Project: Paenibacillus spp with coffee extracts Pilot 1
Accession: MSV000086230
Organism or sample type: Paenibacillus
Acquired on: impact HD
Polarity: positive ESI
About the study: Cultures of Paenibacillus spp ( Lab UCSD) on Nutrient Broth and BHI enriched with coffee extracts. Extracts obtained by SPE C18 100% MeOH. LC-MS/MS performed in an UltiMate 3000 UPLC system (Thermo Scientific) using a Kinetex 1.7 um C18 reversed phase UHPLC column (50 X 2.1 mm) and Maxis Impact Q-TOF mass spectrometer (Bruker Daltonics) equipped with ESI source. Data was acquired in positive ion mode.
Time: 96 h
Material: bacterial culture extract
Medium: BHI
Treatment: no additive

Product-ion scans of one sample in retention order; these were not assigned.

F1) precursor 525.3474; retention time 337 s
(525.3468;100.0), (496.3218;0.6), (117.0567;0.5)

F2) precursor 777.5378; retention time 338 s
(777.5377;100.0), (775.0088;0.5), (774.5062;0.7)

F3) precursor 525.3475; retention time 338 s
(525.3472;100.0), (524.8218;0.8), (524.3227;1.9)

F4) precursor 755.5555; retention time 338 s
(753.9925;16.0), (753.4967;42.1), (752.9946;66.8), (752.4947;99.2), (752.0005;3.4), (751.5251;4.7), (735.0828;1.5), (726.4358;1.5), (725.4169;2.1), (723.4689;1.7),
(722.4576;1.9), (696.1007;1.5), (602.3543;2.0), (593.3654;1.7), (520.2633;4.7), (519.2580;5.9), (419.2277;2.6), (363.1589;4.2), (309.2091;1.7), (307.0935;1.8),
(233.1563;3.0), (228.9617;1.6), (216.1455;2.7), (215.1404;6.7), (175.1057;6.1), (159.1098;1.9), (158.0968;7.8), (157.0935;100.0), (133.0534;3.6), (117.0566;11.6),
(116.0442;2.1), (115.0401;31.5), (101.0581;5.3), (99.0421;36.9), (97.0266;2.6), (81.0277;5.2)

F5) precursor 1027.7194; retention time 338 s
(1027.7191;100.0), (1025.6759;0.8)

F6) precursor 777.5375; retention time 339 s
(777.5375;100.0), (775.0066;0.6), (774.5038;0.6)

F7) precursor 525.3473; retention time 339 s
(525.3469;100.0), (524.8221;0.6), (524.3216;1.2)

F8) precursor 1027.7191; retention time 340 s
(1027.7191;100.0), (1025.6777;0.7)

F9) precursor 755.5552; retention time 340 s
(753.9944;12.5), (753.4946;43.4), (752.9921;61.8), (752.4924;100.0), (751.9643;9.1), (751.5161;2.7), (730.9935;1.9), (730.4678;1.8), (724.9644;3.6), (724.4496;1.4),
(723.4736;3.2), (722.9675;2.5), (722.4629;4.1), (525.8577;2.3), (525.3529;2.5), (520.2643;2.0), (519.2544;5.0), (419.2265;1.9), (363.1667;6.0), (307.0974;1.5),
(246.9108;1.5), (233.1538;1.9), (216.1468;2.6), (215.1404;4.2), (175.1060;4.9), (158.0982;7.5), (157.0934;60.9), (133.0545;2.1), (128.9196;1.8), (117.0559;12.0),
(115.0404;15.0), (100.0453;1.5), (99.0422;28.3), (97.0254;3.8), (89.0197;1.4), (81.0268;2.9)

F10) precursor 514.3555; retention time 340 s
(512.5030;16.4), (505.3292;35.9), (496.3009;9.9), (488.3222;9.4), (487.3198;22.8), (447.2879;42.1), (429.2789;19.8), (390.2471;12.9), (389.2415;87.2), (372.2351;11.0),
(371.2316;27.8), (363.1592;21.5), (331.1950;23.6), (313.1860;30.5), (268.9794;15.6), (255.1369;23.4), (233.1526;31.3), (228.9607;10.9), (186.9693;28.2), (175.1069;56.8),
(157.0915;9.0), (117.0560;100.0), (104.9555;12.1)

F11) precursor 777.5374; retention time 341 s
(777.5374;100.0), (775.5202;0.5), (774.5038;0.6)

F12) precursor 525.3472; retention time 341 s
(525.3473;100.0), (524.3268;0.6)
